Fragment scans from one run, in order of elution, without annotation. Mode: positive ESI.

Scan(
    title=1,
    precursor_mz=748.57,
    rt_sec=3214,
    ms2={184.060: 999, 185.039: 281, 186.041: 78, 359.276: 151, 361.249: 83, 362.247: 154, 364.313: 57, 385.339: 20, 387.288: 65, 388.270: 396, 390.259: 727, 563.565: 107, 607.618: 69, 624.534: 39, 730.553: 207}
)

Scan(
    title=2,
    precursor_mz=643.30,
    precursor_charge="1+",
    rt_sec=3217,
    ms2={267.249: 391, 268.327: 178, 340.091: 61, 340.958: 37, 342.009: 127, 624.564: 62, 625.646: 239, 626.289: 999}
)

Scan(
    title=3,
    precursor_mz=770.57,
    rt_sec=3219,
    ms2={184.050: 999, 629.611: 200, 710.583: 120, 711.553: 119, 727.565: 24, 752.698: 25, 753.430: 41}
)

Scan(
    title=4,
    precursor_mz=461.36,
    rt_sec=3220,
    ms2={83.104: 78, 85.109: 379, 99.093: 486, 113.102: 88, 123.146: 21, 141.082: 751, 149.012: 115, 151.199: 24, 155.136: 621, 167.074: 37, 191.173: 27, 207.194: 27, 222.219: 25, 233.210: 25, 251.204: 22, 287.327: 24, 289.075: 999, 303.118: 776, 307.167: 467, 321.196: 330, 377.408: 29, 403.355: 37, 404.370: 41, 405.419: 66, 425.483: 27, 442.437: 28, 443.452: 355, 444.411: 38}
)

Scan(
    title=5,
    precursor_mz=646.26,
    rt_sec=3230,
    ms2={227.214: 48, 268.298: 141, 269.270: 111, 283.260: 50, 299.285: 46, 342.051: 55, 361.399: 58, 362.975: 67, 377.346: 53, 405.439: 58, 499.549: 57, 520.145: 63, 534.527: 86, 562.683: 61, 582.688: 63, 586.412: 50, 587.422: 78, 588.487: 59, 589.576: 147, 590.563: 197, 600.694: 84, 601.594: 155, 603.733: 68, 610.705: 74, 614.641: 47, 627.658: 456, 628.696: 999, 629.447: 442}
)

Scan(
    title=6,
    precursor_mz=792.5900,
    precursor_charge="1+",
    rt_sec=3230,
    ms2={184.096: 734, 185.060: 29, 605.658: 37, 606.672: 54, 607.647: 304, 649.657: 68, 650.736: 216, 651.627: 999}
)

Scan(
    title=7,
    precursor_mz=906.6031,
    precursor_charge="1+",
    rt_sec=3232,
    ms2={308.212: 110, 309.378: 438, 323.752: 192, 337.237: 99, 449.528: 92, 502.328: 129, 504.498: 333, 605.803: 178, 612.654: 118, 624.374: 260, 625.544: 119, 629.572: 233, 650.141: 190, 703.512: 101, 787.427: 90, 803.348: 133, 846.651: 909, 847.579: 849, 848.614: 127, 863.866: 94, 868.279: 91, 871.603: 264, 872.873: 626, 877.301: 169, 880.313: 102, 886.345: 212, 888.801: 999, 889.807: 200}
)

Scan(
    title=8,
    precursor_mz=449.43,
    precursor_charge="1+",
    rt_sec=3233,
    ms2={123.147: 95, 137.126: 98, 141.166: 121, 151.152: 101, 169.179: 94, 179.210: 81, 183.126: 88, 193.215: 93, 197.191: 104, 211.187: 151, 221.249: 80, 225.212: 208, 239.223: 168, 253.239: 180, 267.275: 250, 281.276: 267, 291.249: 149, 295.281: 214, 309.302: 304, 323.294: 293, 337.350: 184, 351.368: 179, 365.378: 289, 379.386: 162, 393.424: 170, 403.480: 158, 413.457: 89, 431.441: 999}
)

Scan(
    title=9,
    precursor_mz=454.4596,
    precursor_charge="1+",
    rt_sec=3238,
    ms2={123.117: 84, 149.132: 20, 167.172: 99, 191.189: 26, 297.260: 27, 380.450: 79, 398.349: 46, 401.444: 120, 408.465: 40, 419.421: 999, 436.480: 214, 437.437: 457, 454.466: 113}
)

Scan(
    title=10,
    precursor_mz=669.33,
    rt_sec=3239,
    ms2={277.211: 96, 284.331: 46, 295.246: 546, 340.084: 333, 341.331: 59, 342.064: 67, 373.275: 58, 374.170: 44, 386.320: 40, 407.848: 41, 468.495: 57, 524.627: 49, 538.866: 39, 545.458: 81, 552.612: 48, 555.362: 83, 557.502: 109, 564.435: 43, 597.620: 49, 611.722: 139, 613.585: 683, 625.571: 104, 633.576: 48, 634.666: 88, 637.711: 57, 650.718: 338, 651.734: 999, 652.435: 968}
)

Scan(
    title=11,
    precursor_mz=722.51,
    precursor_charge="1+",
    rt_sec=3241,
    ms2={124.999: 26, 184.073: 999, 185.076: 210, 186.077: 66, 227.200: 34, 255.231: 33, 256.234: 24, 266.283: 36, 283.262: 21, 284.266: 23, 359.257: 117, 364.260: 50}
)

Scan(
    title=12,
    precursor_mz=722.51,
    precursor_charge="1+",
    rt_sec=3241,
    ms2={184.080: 162, 185.091: 38, 359.271: 310, 362.379: 20, 364.281: 999, 581.627: 31, 704.553: 159}
)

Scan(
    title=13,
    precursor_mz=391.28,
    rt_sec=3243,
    ms2={71.093: 150, 97.135: 24, 109.121: 20, 113.140: 308, 123.115: 30, 137.143: 35, 139.182: 26, 149.030: 999, 163.167: 43, 167.032: 247, 177.199: 23, 261.081: 133, 277.998: 28, 279.180: 873, 373.425: 229}
)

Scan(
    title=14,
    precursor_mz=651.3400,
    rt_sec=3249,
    ms2={265.333: 20, 295.329: 370, 322.008: 679, 339.313: 71, 340.261: 53, 341.411: 41, 539.456: 26, 594.544: 35, 595.458: 295, 632.136: 26, 632.958: 75, 634.260: 999}
)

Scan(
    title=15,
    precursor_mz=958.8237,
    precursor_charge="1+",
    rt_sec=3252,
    ms2={227.213: 403, 255.286: 178, 281.313: 146, 311.246: 185, 348.162: 122, 592.993: 125, 605.645: 153, 609.569: 220, 610.646: 149, 611.784: 132, 631.416: 149, 692.463: 393, 718.590: 132, 757.748: 196, 775.939: 122, 856.742: 150, 880.090: 156, 888.285: 162, 898.718: 211, 899.799: 188, 900.709: 166, 911.206: 174, 923.813: 167, 924.862: 156, 926.977: 113, 940.202: 243, 940.844: 999, 941.854: 686}
)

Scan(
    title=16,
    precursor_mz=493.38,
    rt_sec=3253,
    ms2={111.115: 9, 123.138: 11, 125.105: 8, 139.136: 5, 151.159: 14, 195.149: 8, 207.235: 6, 223.116: 13, 255.253: 14, 381.276: 169, 382.388: 7, 437.324: 9, 448.460: 8, 449.447: 5, 457.544: 18, 474.511: 21, 475.492: 129, 476.504: 6, 493.376: 999}
)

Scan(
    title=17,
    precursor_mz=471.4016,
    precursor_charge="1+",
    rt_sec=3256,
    ms2={89.036: 36, 107.044: 26, 113.081: 41, 134.973: 403, 201.123: 45, 247.054: 340, 359.273: 999}
)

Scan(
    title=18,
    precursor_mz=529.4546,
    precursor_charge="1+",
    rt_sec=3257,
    ms2={113.135: 26, 177.082: 25, 189.227: 53, 205.051: 29, 217.168: 121, 291.155: 32, 319.367: 25, 389.317: 21, 445.406: 32, 471.540: 31, 472.561: 21, 473.329: 101, 474.186: 21, 482.571: 21, 483.465: 89, 493.604: 22, 501.450: 65, 511.521: 999, 512.683: 23}
)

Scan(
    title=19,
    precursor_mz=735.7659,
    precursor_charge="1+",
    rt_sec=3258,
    ms2={184.073: 841, 185.076: 85, 186.078: 40, 361.272: 50, 368.388: 999, 369.391: 967, 387.289: 31}
)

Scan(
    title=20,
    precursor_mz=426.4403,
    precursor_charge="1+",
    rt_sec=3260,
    ms2={109.100: 282, 145.090: 161, 179.000: 703, 180.980: 205, 194.995: 999, 197.013: 284, 210.989: 554, 213.004: 223, 241.050: 168, 247.063: 918, 259.206: 196, 261.078: 306, 263.058: 932, 265.073: 732, 279.051: 276, 279.090: 239, 279.208: 156, 280.929: 176, 281.069: 267, 296.329: 281, 300.325: 656, 301.800: 164, 329.135: 211, 345.271: 172, 396.417: 910, 408.419: 478, 409.469: 207}
)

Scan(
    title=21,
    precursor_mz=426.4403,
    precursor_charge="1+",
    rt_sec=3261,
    ms2={113.058: 80, 125.115: 57, 155.127: 44, 178.989: 274, 189.141: 62, 195.085: 137, 207.225: 47, 247.085: 369, 254.279: 48, 255.298: 65, 259.227: 505, 261.084: 508, 263.101: 106, 268.286: 80, 277.105: 87, 279.166: 76, 282.312: 71, 286.316: 59, 324.360: 44, 329.090: 400, 333.964: 60, 345.248: 65, 347.033: 59, 379.657: 44, 384.407: 163, 397.847: 42, 408.475: 999, 413.110: 46}
)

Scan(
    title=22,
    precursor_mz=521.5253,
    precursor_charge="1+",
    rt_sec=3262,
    ms2={109.096: 123, 111.138: 113, 123.151: 166, 125.123: 182, 127.108: 35, 137.127: 155, 139.116: 125, 153.166: 95, 165.174: 143, 177.165: 31, 191.190: 83, 193.183: 269, 207.212: 75, 221.269: 42, 233.274: 41, 235.283: 56, 249.259: 29, 319.379: 33, 446.508: 32, 447.475: 81, 459.555: 43, 461.481: 39, 465.508: 30, 477.527: 73, 485.574: 230, 502.563: 246, 503.560: 999, 504.500: 36}
)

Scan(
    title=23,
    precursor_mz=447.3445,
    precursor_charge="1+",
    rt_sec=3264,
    ms2={99.118: 196, 141.123: 855, 149.034: 63, 289.127: 999, 307.188: 318}
)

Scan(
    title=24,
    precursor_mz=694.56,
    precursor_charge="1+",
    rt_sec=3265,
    ms2={124.999: 20, 184.073: 999, 185.076: 260, 186.077: 118}
)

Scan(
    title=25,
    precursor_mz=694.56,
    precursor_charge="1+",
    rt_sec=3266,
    ms2={184.053: 999, 185.043: 294, 186.040: 117}
)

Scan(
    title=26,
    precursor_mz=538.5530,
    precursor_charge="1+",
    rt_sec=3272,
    ms2={123.145: 25, 310.304: 37, 375.403: 23, 478.714: 27, 482.299: 24, 503.451: 49, 520.536: 527, 521.454: 999, 522.098: 28}
)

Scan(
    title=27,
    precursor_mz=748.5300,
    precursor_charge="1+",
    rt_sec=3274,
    ms2={184.084: 203, 185.074: 50, 266.299: 38, 359.291: 29, 364.293: 999, 385.302: 383, 388.310: 42, 390.287: 103, 607.519: 32, 730.607: 191}
)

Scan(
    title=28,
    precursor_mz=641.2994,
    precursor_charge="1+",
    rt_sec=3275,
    ms2={267.297: 521, 309.334: 392, 339.987: 215, 419.488: 22, 528.328: 21, 529.312: 35, 584.436: 120, 585.435: 604, 594.686: 58, 622.936: 196, 624.188: 999, 624.800: 43}
)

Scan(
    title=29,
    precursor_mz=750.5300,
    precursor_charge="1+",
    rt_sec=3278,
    ms2={184.062: 55, 185.054: 27, 186.151: 22, 266.316: 38, 267.284: 40, 361.291: 31, 364.311: 865, 365.276: 999, 366.261: 480, 375.351: 69, 385.294: 208, 386.263: 404, 387.262: 305, 388.287: 24, 389.265: 26, 390.286: 125, 391.276: 37, 392.320: 23, 393.348: 118, 411.452: 40, 609.580: 146, 731.708: 42, 732.591: 413}
)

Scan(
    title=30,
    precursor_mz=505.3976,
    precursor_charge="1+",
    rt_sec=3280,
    ms2={123.151: 116, 137.160: 51, 165.178: 35, 193.179: 32, 207.223: 29, 221.281: 46, 235.226: 34, 239.210: 23, 253.284: 21, 277.344: 32, 295.335: 22, 305.337: 29, 319.267: 21, 323.353: 23, 349.343: 22, 351.420: 21, 379.419: 30, 407.460: 24, 417.361: 26, 421.461: 27, 445.435: 29, 447.534: 81, 449.307: 201, 450.178: 28, 463.546: 39, 486.972: 75, 487.590: 999, 488.594: 76}
)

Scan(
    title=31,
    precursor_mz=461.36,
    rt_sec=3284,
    ms2={83.070: 79, 85.107: 402, 97.086: 38, 99.108: 418, 123.146: 27, 141.118: 803, 148.991: 172, 151.165: 25, 153.101: 23, 155.117: 595, 167.160: 46, 191.199: 34, 289.092: 999, 303.086: 872, 306.365: 28, 307.168: 420, 321.185: 388, 335.404: 30, 403.489: 27, 405.365: 134, 425.508: 34, 443.471: 356, 444.333: 32}
)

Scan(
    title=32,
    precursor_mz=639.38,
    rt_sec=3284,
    ms2={307.108: 47, 363.171: 368, 419.233: 176, 471.191: 328, 475.295: 28, 527.254: 878, 583.317: 999, 639.379: 363}
)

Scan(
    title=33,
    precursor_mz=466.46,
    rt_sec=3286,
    ms2={95.085: 62, 97.100: 43, 98.060: 33, 99.080: 83, 109.101: 46, 111.116: 41, 123.117: 50, 125.132: 31, 127.075: 165, 127.112: 36, 137.132: 40, 140.107: 47, 144.138: 47, 154.122: 129, 167.109: 27, 200.203: 35, 282.313: 48, 325.303: 27, 340.392: 472, 368.353: 60, 406.402: 42, 407.423: 27, 420.384: 138, 424.450: 163, 438.465: 38, 448.412: 110, 448.453: 151, 466.458: 999}
)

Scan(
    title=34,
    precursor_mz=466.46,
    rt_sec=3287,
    ms2={154.112: 53, 284.306: 27, 295.282: 43, 326.346: 24, 406.497: 30, 408.478: 40, 410.451: 51, 420.445: 58, 421.492: 40, 424.467: 78, 448.490: 546, 449.471: 999}
)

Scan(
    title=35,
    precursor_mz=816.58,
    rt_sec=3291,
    ms2={184.044: 188, 368.385: 30, 550.338: 26, 629.619: 25, 630.742: 51, 631.579: 999, 675.538: 484, 757.551: 26}
)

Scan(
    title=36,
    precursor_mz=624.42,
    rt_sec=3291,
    ms2={100.983: 29, 104.106: 182, 105.110: 44, 113.903: 33, 184.072: 48, 220.061: 33, 221.082: 42, 243.745: 34, 255.231: 206, 300.326: 43, 375.417: 35, 404.420: 28, 455.806: 27, 456.198: 48, 511.259: 142, 512.261: 635, 563.547: 35, 567.320: 96, 568.325: 999}
)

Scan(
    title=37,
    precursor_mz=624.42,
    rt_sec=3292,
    ms2={309.253: 21, 339.366: 127, 368.446: 37, 393.414: 20, 495.170: 22, 512.430: 43, 561.591: 50, 564.565: 33, 566.683: 55, 567.423: 150, 568.383: 999, 569.435: 91, 571.648: 20, 588.724: 61, 589.698: 99, 605.826: 61, 606.733: 320, 607.654: 352}
)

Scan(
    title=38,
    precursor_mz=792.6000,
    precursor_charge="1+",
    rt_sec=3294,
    ms2={184.065: 271, 605.655: 30, 606.688: 47, 607.658: 209, 651.623: 999, 734.687: 42}
)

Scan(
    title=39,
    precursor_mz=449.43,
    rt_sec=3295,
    ms2={123.142: 80, 137.150: 93, 141.144: 119, 151.148: 89, 169.136: 77, 183.172: 85, 193.216: 81, 197.166: 128, 211.196: 121, 221.247: 84, 225.216: 197, 239.247: 182, 253.237: 193, 267.276: 235, 281.277: 245, 290.242: 80, 291.244: 137, 295.305: 255, 309.338: 315, 323.329: 283, 337.329: 187, 351.358: 170, 365.392: 266, 379.384: 161, 393.404: 161, 403.489: 144, 413.458: 83, 431.497: 999}
)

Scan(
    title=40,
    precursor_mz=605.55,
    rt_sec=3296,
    ms2={135.071: 68, 137.092: 61, 151.099: 76, 153.127: 35, 163.151: 36, 165.142: 52, 179.181: 24, 193.189: 23, 247.245: 186, 249.240: 74, 265.249: 999, 267.237: 318, 285.313: 26, 321.287: 225, 323.346: 39, 325.331: 39, 341.279: 93, 531.483: 207, 549.378: 367, 569.555: 28, 586.567: 56, 587.585: 266, 588.627: 39}
)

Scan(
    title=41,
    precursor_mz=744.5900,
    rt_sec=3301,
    ms2={184.080: 999, 185.038: 22, 601.612: 77, 602.600: 127, 603.556: 977, 604.166: 27}
)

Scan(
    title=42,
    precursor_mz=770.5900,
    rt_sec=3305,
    ms2={184.062: 999, 185.034: 260, 186.024: 92, 629.512: 57, 647.481: 34, 727.589: 265}
)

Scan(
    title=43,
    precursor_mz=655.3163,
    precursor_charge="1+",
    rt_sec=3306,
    ms2={203.229: 34, 215.224: 20, 263.283: 39, 265.238: 20, 281.261: 529, 339.987: 201, 341.279: 52, 371.337: 77, 581.624: 21, 599.324: 54, 636.772: 135, 638.106: 999}
)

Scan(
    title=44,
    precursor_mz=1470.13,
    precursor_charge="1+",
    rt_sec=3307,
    ms2={734.778: 619, 735.702: 999, 736.633: 573, 748.692: 87, 749.713: 152, 750.702: 81, 917.796: 29, 918.761: 61, 919.754: 48, 1411.225: 55}
)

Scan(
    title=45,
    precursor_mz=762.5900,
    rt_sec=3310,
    ms2={184.047: 999, 185.035: 288, 186.070: 111, 376.288: 62, 387.332: 30, 402.275: 27, 577.591: 531, 607.770: 33, 621.653: 21, 744.654: 45}
)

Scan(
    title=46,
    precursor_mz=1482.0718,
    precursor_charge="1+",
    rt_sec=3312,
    ms2={716.679: 349, 717.589: 353, 719.665: 97, 721.620: 65, 730.710: 100, 734.739: 312, 735.697: 999, 736.732: 953, 737.648: 253, 745.666: 72, 746.667: 248, 747.660: 735, 748.647: 675, 749.610: 514, 750.667: 80, 751.700: 95, 757.512: 65, 760.888: 63, 761.727: 111, 762.710: 234, 763.611: 111, 766.677: 463, 767.707: 459, 780.630: 70, 899.546: 63, 933.029: 111, 1424.144: 198, 1475.361: 65}
)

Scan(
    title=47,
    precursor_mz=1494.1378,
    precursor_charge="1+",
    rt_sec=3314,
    ms2={734.673: 922, 748.678: 133, 760.654: 999, 774.705: 145, 917.780: 47, 943.725: 56, 1435.180: 47}
)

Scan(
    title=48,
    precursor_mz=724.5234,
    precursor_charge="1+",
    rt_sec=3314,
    ms2={266.334: 23, 361.367: 308, 364.256: 999, 365.042: 21, 583.536: 31, 706.572: 157}
)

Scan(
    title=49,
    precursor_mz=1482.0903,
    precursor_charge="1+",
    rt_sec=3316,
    ms2={716.716: 262, 719.664: 123, 720.648: 276, 721.669: 222, 722.766: 61, 734.569: 408, 735.625: 999, 736.705: 487, 744.780: 76, 746.133: 185, 746.793: 657, 747.738: 810, 748.655: 687, 749.700: 172, 750.880: 107, 760.026: 44, 760.780: 73, 761.729: 354, 762.745: 237, 763.683: 37, 764.684: 47, 766.598: 227, 776.795: 53, 777.772: 134, 919.987: 70, 929.932: 73, 931.657: 82, 1423.296: 56}
)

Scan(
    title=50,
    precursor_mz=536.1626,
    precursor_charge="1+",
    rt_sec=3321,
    ms2={147.065: 140, 149.044: 493, 167.055: 53, 221.084: 127, 223.063: 107, 225.043: 28, 239.095: 46, 281.050: 999, 299.061: 711, 326.965: 126, 341.017: 152, 344.976: 168, 355.069: 29, 359.027: 108, 415.035: 529, 503.107: 30}
)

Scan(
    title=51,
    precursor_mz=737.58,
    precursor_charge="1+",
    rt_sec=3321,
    ms2={124.999: 31, 184.073: 999, 185.076: 345, 186.077: 272, 187.081: 33}
)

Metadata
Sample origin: Homo sapiens
MS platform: LTQ Orbitrap Velos
Material: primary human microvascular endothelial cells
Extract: MPLEx chloroform phase (lipids)
Time: 12 h
Method: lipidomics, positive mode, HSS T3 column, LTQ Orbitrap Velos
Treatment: mock infection
Project: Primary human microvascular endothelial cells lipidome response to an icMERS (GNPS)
